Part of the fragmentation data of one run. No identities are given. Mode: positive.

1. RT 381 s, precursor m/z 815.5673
Very strong (above 50% of base peak): m/z 815.5605
Medium (5-20%): m/z 184.0724	504.3482	756.5192
Weak (below 5%): m/z 184.0951	478.3316	502.3177	526.3179	625.5208	632.5204	755.4556	763.4528

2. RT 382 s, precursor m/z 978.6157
Very strong (above 50% of base peak): m/z 784.5832
Medium (5-20%): m/z 184.0724	978.6119

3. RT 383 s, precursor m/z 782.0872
Very strong (above 50% of base peak): m/z 184.0726
Medium (5-20%): m/z 125.0041	185.0743	576.5165
Weak (below 5%): m/z 597.4897

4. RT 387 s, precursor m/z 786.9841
Very strong (above 50% of base peak): m/z 184.0740
Strong (20-50%): m/z 185.0771
Medium (5-20%): m/z 186.0780
Weak (below 5%): m/z 86.0984	125.0007	784.1016

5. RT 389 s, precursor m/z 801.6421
Very strong (above 50% of base peak): m/z 184.0745	743.5775
Medium (5-20%): m/z 185.0761	185.0905	219.1734	463.3294	602.5385	742.5630	773.5776	783.6459
Weak (below 5%): m/z 124.9991	186.0773	498.3597	526.3301	771.5662	794.5560	796.6397	799.0543

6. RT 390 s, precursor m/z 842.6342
Very strong (above 50% of base peak): m/z 784.5813
Strong (20-50%): m/z 842.6260
Medium (5-20%): m/z 184.0731
Weak (below 5%): m/z 782.1034

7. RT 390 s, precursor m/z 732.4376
Very strong (above 50% of base peak): m/z 184.0736
Medium (5-20%): m/z 185.0761
Weak (below 5%): m/z 86.0985	125.0005	713.5901	714.5974	730.2826

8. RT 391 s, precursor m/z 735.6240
Very strong (above 50% of base peak): m/z 184.0739
Strong (20-50%): m/z 185.0765
Medium (5-20%): m/z 733.2457
Weak (below 5%): m/z 86.0983	125.0003	497.3430

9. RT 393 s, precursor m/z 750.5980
Very strong (above 50% of base peak): m/z 385.2740	386.2771	387.2801
Strong (20-50%): m/z 364.2606	365.2653	366.2648	609.5161
Medium (5-20%): m/z 184.0746	266.2832	267.2880	280.2707	608.5156	732.5278
Weak (below 5%): m/z 135.1180	279.2753	509.2781	510.2751	608.5385

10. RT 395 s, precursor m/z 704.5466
Very strong (above 50% of base peak): m/z 184.0727
Strong (20-50%): m/z 563.4886
Medium (5-20%): m/z 185.0822
Weak (below 5%): m/z 86.1037

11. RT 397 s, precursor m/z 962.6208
Very strong (above 50% of base peak): m/z 768.5928
Medium (5-20%): m/z 184.0748	962.6273
Weak (below 5%): m/z 768.6688

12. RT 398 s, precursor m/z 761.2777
Very strong (above 50% of base peak): m/z 184.0738
Medium (5-20%): m/z 125.0005
Weak (below 5%): m/z 86.0985	185.0758	758.1800

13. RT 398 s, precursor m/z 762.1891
Very strong (above 50% of base peak): m/z 184.0738
Medium (5-20%): m/z 125.0005	185.0765
Weak (below 5%): m/z 86.0987	759.1746

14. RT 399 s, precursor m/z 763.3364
Very strong (above 50% of base peak): m/z 184.0736
Strong (20-50%): m/z 185.0750
Medium (5-20%): m/z 186.0780
Weak (below 5%): m/z 86.0975	125.0015	579.5500	760.1717	760.2238

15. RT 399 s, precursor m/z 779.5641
Very strong (above 50% of base peak): m/z 779.5637
Medium (5-20%): m/z 478.3256	504.3468	577.5166	596.5402	720.5370
Weak (below 5%): m/z 184.0739	363.1773	419.2744	491.3000	504.2825	596.5652	638.4196	651.4327	651.4813	739.4567	777.0999	777.1294

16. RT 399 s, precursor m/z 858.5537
Very strong (above 50% of base peak): m/z 858.5565
Strong (20-50%): m/z 184.0730
Medium (5-20%): m/z 577.5126	794.6140	798.5294
Weak (below 5%): m/z 125.0005	478.3298	478.3571	504.3316	504.3554	576.2928	602.3178	602.3351	675.5218	739.4640	799.5259

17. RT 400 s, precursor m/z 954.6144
Very strong (above 50% of base peak): m/z 760.5833
Medium (5-20%): m/z 184.0732	954.6123

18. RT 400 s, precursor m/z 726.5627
Very strong (above 50% of base peak): m/z 361.2730	362.2768	363.2809	365.2642	585.5159
Strong (20-50%): m/z 364.2623	366.2678
Medium (5-20%): m/z 203.1783	267.2867	269.2242	280.2679	485.2918	486.2887	584.5211	708.5207
Weak (below 5%): m/z 266.2877	279.2655	724.2266

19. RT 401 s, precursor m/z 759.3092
Very strong (above 50% of base peak): m/z 184.0734
Medium (5-20%): m/z 185.0778
Weak (below 5%): m/z 86.0987	124.9989	740.6119	740.6409	756.2094	757.2442	757.6254

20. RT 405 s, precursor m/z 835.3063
Very strong (above 50% of base peak): m/z 184.0740
Medium (5-20%): m/z 125.0009	185.0766
Weak (below 5%): m/z 86.0978	524.3654	831.9620	832.9251	832.9540

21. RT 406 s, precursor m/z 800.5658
Very strong (above 50% of base peak): m/z 184.0739	385.2756
Strong (20-50%): m/z 185.0776	416.2900
Medium (5-20%): m/z 186.0777	659.5520
Weak (below 5%): m/z 81.0747	318.3156	385.3018	508.2825	511.3737

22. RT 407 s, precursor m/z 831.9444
Very strong (above 50% of base peak): m/z 184.0735	648.5630
Strong (20-50%): m/z 507.3524	527.3257	772.5450	772.5665	786.6113	811.5970
Medium (5-20%): m/z 125.0004	184.0968	185.0743	506.3634	648.5818	649.5247	772.6013	810.6010	810.6146
Weak (below 5%): m/z 528.3339

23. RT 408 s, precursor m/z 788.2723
Very strong (above 50% of base peak): m/z 184.0736
Medium (5-20%): m/z 125.0005	185.0771	786.5931
Weak (below 5%): m/z 86.0993	166.0632	186.0772	524.3672	785.0979	785.1294

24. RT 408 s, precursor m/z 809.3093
Very strong (above 50% of base peak): m/z 184.0738
Medium (5-20%): m/z 166.0668	625.5203	625.5780	749.5105	788.6075
Weak (below 5%): m/z 125.0004	146.9848	185.0839	502.3370	604.5553	625.5042	626.5045	750.5082	786.6626	787.5858	791.6190	791.6598

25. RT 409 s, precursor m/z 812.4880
Very strong (above 50% of base peak): m/z 184.0741
Strong (20-50%): m/z 185.0769
Medium (5-20%): m/z 186.0778
Weak (below 5%): m/z 86.0989	125.0008	810.0270

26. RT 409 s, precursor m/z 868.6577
Very strong (above 50% of base peak): m/z 810.6013
Medium (5-20%): m/z 184.0735	868.6493
Weak (below 5%): m/z 502.3370	808.6044

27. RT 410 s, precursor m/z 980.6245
Very strong (above 50% of base peak): m/z 786.5989
Medium (5-20%): m/z 184.0740	980.6266

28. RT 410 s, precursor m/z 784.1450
Very strong (above 50% of base peak): m/z 184.0736
Weak (below 5%): m/z 86.0983	125.0016	166.0596	185.0766	582.5738	765.6085

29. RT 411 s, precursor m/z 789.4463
Very strong (above 50% of base peak): m/z 184.0737
Strong (20-50%): m/z 185.0770	186.0782
Weak (below 5%): m/z 125.0001	187.0817	786.1191	787.0993

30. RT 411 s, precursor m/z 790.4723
Very strong (above 50% of base peak): m/z 184.0735
Strong (20-50%): m/z 185.0771	186.0772
Medium (5-20%): m/z 125.0009	187.0813	605.5488	788.0914	788.1157

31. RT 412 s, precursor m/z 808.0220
Very strong (above 50% of base peak): m/z 184.0746
Strong (20-50%): m/z 749.5053	786.5975	787.5909	787.6163
Medium (5-20%): m/z 185.0758	506.3597	625.5060	652.5399	787.6462	788.6123
Weak (below 5%): m/z 86.0984	125.0017	502.3191	507.3592	625.5333	652.5270	808.0253

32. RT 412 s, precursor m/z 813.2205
Very strong (above 50% of base peak): m/z 184.0732
Medium (5-20%): m/z 125.0005	185.0768	186.0779
Weak (below 5%): m/z 86.0987	502.3253	506.3573	810.0286

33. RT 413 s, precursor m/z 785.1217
Very strong (above 50% of base peak): m/z 184.0733
Medium (5-20%): m/z 185.0778
Weak (below 5%): m/z 124.9989	503.3229	785.1113

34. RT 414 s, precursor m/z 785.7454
Very strong (above 50% of base peak): m/z 184.0734
Medium (5-20%): m/z 185.0758
Weak (below 5%): m/z 124.9996	186.0786	783.1224	783.1646

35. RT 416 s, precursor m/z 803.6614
Very strong (above 50% of base peak): m/z 803.6559
Strong (20-50%): m/z 184.0735
Medium (5-20%): m/z 745.5916
Weak (below 5%): m/z 124.9989	185.0769	186.0867	417.2955	662.5536	744.5781	785.6394	801.1306

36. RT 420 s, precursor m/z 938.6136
Very strong (above 50% of base peak): m/z 744.5859
Medium (5-20%): m/z 184.0737	603.5295
Weak (below 5%): m/z 184.0919	195.0364	742.1820	746.6118

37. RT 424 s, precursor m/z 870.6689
Very strong (above 50% of base peak): m/z 812.6160
Strong (20-50%): m/z 870.6606
Medium (5-20%): m/z 184.0734
Weak (below 5%): m/z 814.6130

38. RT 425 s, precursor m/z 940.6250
Very strong (above 50% of base peak): m/z 746.6062
Strong (20-50%): m/z 940.6351
Medium (5-20%): m/z 184.0752
Weak (below 5%): m/z 812.6075	858.5892	858.6147	880.5853

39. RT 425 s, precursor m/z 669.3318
Very strong (above 50% of base peak): m/z 264.2705	669.3294
Medium (5-20%): m/z 252.2650	282.2717
Weak (below 5%): m/z 270.2796	295.3017	516.4918

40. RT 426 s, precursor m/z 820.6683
Very strong (above 50% of base peak): m/z 184.0741	762.5998
Weak (below 5%): m/z 125.0003	818.0157

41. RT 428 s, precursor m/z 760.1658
Very strong (above 50% of base peak): m/z 184.0735
Weak (below 5%): m/z 86.0988	124.9999	185.0754	741.6256	757.2390

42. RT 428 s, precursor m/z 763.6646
Very strong (above 50% of base peak): m/z 184.0737
Strong (20-50%): m/z 185.0765
Medium (5-20%): m/z 761.1827
Weak (below 5%): m/z 86.0979	125.0005	511.3578

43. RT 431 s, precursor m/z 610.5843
Very strong (above 50% of base peak): m/z 311.2641	575.4983	610.5805
Strong (20-50%): m/z 59.0631
Medium (5-20%): m/z 59.0716	221.0854	312.2616	312.2741	339.2779	508.3476	592.5629

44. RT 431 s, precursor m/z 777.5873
Very strong (above 50% of base peak): m/z 385.2748	386.2784
Strong (20-50%): m/z 392.2931	393.2980	636.5419
Medium (5-20%): m/z 294.3170	508.2839	759.5504
Weak (below 5%): m/z 119.0867	145.1007	184.0738	295.3154	354.2867	467.3273	509.3043	635.5331	637.5499

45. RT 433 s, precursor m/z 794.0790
Very strong (above 50% of base peak): m/z 184.0732	788.6136
Strong (20-50%): m/z 794.0721
Medium (5-20%): m/z 125.0004	185.0755	524.3830	653.5565	788.6423
Weak (below 5%): m/z 166.0583	185.0978	186.0726	506.3404	506.3801	652.5359	653.5354	653.5762	734.5919	788.6697

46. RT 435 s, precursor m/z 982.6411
Very strong (above 50% of base peak): m/z 788.6153
Strong (20-50%): m/z 982.6435
Medium (5-20%): m/z 184.0738
Weak (below 5%): m/z 125.0008	811.6686

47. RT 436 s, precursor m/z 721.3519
Very strong (above 50% of base peak): m/z 580.5378
Strong (20-50%): m/z 579.5336
Weak (below 5%): m/z 253.2526	296.2936	327.2909	577.7044

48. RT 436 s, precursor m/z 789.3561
Very strong (above 50% of base peak): m/z 184.0735
Medium (5-20%): m/z 125.0009	185.0770
Weak (below 5%): m/z 86.0985	186.0781	524.3760	786.1486	787.1269

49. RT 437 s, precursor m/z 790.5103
Very strong (above 50% of base peak): m/z 184.0739
Strong (20-50%): m/z 185.0762
Medium (5-20%): m/z 186.0785	790.5022
Weak (below 5%): m/z 125.0002	788.1115

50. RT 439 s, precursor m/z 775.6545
Very strong (above 50% of base peak): m/z 775.6514
Strong (20-50%): m/z 184.0726
Medium (5-20%): m/z 732.5047
Weak (below 5%): m/z 125.0051	147.1210	184.0954	185.0757	185.7772	186.0762	199.1490	294.3141	361.2762	392.2939	463.2181	731.4915	732.4655	757.7109	773.2100

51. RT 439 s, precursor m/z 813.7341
Very strong (above 50% of base peak): m/z 184.0742
Strong (20-50%): m/z 185.0768
Medium (5-20%): m/z 186.0783	795.6621
Weak (below 5%): m/z 86.0990	125.0010	811.0969

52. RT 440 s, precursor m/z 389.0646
Very strong (above 50% of base peak): m/z 195.0364
Strong (20-50%): m/z 116.9689
Medium (5-20%): m/z 371.0569
Weak (below 5%): m/z 134.9806	152.9908	159.0143	161.0450	329.0161	389.0659

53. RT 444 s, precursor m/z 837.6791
Very strong (above 50% of base peak): m/z 837.6773
Strong (20-50%): m/z 184.0740
Medium (5-20%): m/z 654.5529	778.5466
Weak (below 5%): m/z 146.9824	185.0788	554.3254	632.5636	653.5427	777.5388	778.6532	814.6273	819.6825	834.9483	835.0446

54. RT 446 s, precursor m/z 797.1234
Very strong (above 50% of base peak): m/z 184.0741	613.5699	737.5654
Strong (20-50%): m/z 603.0308
Medium (5-20%): m/z 612.5649	795.6208	797.1198
Weak (below 5%): m/z 591.5786	613.6109	655.5744	794.1085

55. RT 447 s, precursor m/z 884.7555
Very strong (above 50% of base peak): m/z 884.7540
Medium (5-20%): m/z 826.6489
Weak (below 5%): m/z 86.0993	184.0741	198.0881	603.5403	690.5087	701.5599	736.5524	795.6131	813.6737	813.7007	824.5519	824.6149	825.5400	832.6458	854.6146	881.8672

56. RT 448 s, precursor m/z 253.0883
Very strong (above 50% of base peak): m/z 116.9692	195.0367
Strong (20-50%): m/z 59.0645
Medium (5-20%): m/z 88.9381	134.9784	253.0898
Weak (below 5%): m/z 59.0885	92.9351	114.9549	152.9889

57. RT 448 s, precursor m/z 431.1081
Very strong (above 50% of base peak): m/z 195.0375	237.0832
Strong (20-50%): m/z 116.9691
Medium (5-20%): m/z 431.1086
Weak (below 5%): m/z 134.9787

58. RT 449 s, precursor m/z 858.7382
Very strong (above 50% of base peak): m/z 800.6662	858.7324
Strong (20-50%): m/z 184.0733	799.5602	831.6568
Medium (5-20%): m/z 653.5604	675.5678	787.6904	799.5119	799.5945	799.6718	834.6506
Weak (below 5%): m/z 86.0993	124.9969	185.0768	762.5938	855.9847	856.0283

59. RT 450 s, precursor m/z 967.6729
Very strong (above 50% of base peak): m/z 773.6472
Strong (20-50%): m/z 967.6729
Medium (5-20%): m/z 184.0727	772.6191
Weak (below 5%): m/z 773.7040

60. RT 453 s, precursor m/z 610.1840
Very strong (above 50% of base peak): m/z 355.0711	610.1851
Medium (5-20%): m/z 221.0848	267.0003	281.0546	313.2773	326.9613	337.2781	415.0398	575.4932	575.5140
Weak (below 5%): m/z 73.0512	147.0657	221.1049	339.2827	400.9767

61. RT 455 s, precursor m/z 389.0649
Very strong (above 50% of base peak): m/z 195.0359
Strong (20-50%): m/z 116.9689
Medium (5-20%): m/z 371.0545
Weak (below 5%): m/z 114.9537	134.9788	134.9893	152.9894	329.0121	389.0618

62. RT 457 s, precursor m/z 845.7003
Very strong (above 50% of base peak): m/z 787.6669
Strong (20-50%): m/z 184.0728	845.7080
Weak (below 5%): m/z 638.5792	661.5372	662.5662	762.5490	762.5893	785.5300	786.5491

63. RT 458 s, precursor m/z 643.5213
Very strong (above 50% of base peak): m/z 643.5273
Strong (20-50%): m/z 339.2875
Medium (5-20%): m/z 269.2275	287.2366	625.5261
Weak (below 5%): m/z 203.1793

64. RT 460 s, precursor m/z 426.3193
Very strong (above 50% of base peak): m/z 426.3214
Strong (20-50%): m/z 162.9466	264.2677
Medium (5-20%): m/z 222.0262	417.3218
Weak (below 5%): m/z 118.9230	383.1646

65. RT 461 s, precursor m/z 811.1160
Very strong (above 50% of base peak): m/z 627.5823	751.5737
Medium (5-20%): m/z 184.0744	587.5903	626.6396	750.5691	751.5998	808.0560
Weak (below 5%): m/z 146.9830	750.6329	811.1214

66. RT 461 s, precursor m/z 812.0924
Very strong (above 50% of base peak): m/z 184.0735	626.5743	752.5762	809.6481
Strong (20-50%): m/z 751.5665	787.6643	788.6738
Medium (5-20%): m/z 125.0018	587.5782	628.5682	628.5967	630.6078

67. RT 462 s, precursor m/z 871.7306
Very strong (above 50% of base peak): m/z 813.6823
Strong (20-50%): m/z 184.0740
Medium (5-20%): m/z 812.5683
Weak (below 5%): m/z 125.0016	526.3392	688.5728	752.5723	795.6685

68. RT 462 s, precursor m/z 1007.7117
Very strong (above 50% of base peak): m/z 813.6816
Medium (5-20%): m/z 184.0731	1007.7104
Weak (below 5%): m/z 795.6754	811.0842

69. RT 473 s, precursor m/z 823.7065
Very strong (above 50% of base peak): m/z 640.5991	764.5917
Weak (below 5%): m/z 821.0571

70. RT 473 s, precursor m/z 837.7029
Very strong (above 50% of base peak): m/z 778.6007
Strong (20-50%): m/z 654.6093
Medium (5-20%): m/z 640.5978	764.5897	777.5894
Weak (below 5%): m/z 184.0738	652.5963	653.5983	823.6625	835.0093

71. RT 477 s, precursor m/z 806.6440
Very strong (above 50% of base peak): m/z 184.0734
Strong (20-50%): m/z 361.2723	387.2907	747.4868
Medium (5-20%): m/z 186.0780	420.3220	446.3413	448.3400	623.4985	623.6177	665.5886	725.3618	747.6109	788.6049	803.9839
Weak (below 5%): m/z 185.0770

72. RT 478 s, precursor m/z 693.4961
Very strong (above 50% of base peak): m/z 633.4755	693.4987
Strong (20-50%): m/z 321.2095
Medium (5-20%): m/z 295.1943	369.2386	377.2444
Weak (below 5%): m/z 339.2197	339.2380	377.2311	395.2528	577.4534	633.5156	691.3428

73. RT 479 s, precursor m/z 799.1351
Very strong (above 50% of base peak): m/z 217.0185	411.0489
Strong (20-50%): m/z 605.0751
Medium (5-20%): m/z 184.0730	587.0656	605.0505
Weak (below 5%): m/z 739.0475

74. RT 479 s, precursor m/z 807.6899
Very strong (above 50% of base peak): m/z 807.6912
Strong (20-50%): m/z 748.6179
Medium (5-20%): m/z 624.6283
Weak (below 5%): m/z 184.0733	185.0762	387.2926	388.2924	420.3203	421.3243	594.6292	618.6155	624.4937	666.5996	748.5012

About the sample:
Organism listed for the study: Homo sapiens/Rattus norvegicus
Sample: method: QTOF positive mode
Dataset: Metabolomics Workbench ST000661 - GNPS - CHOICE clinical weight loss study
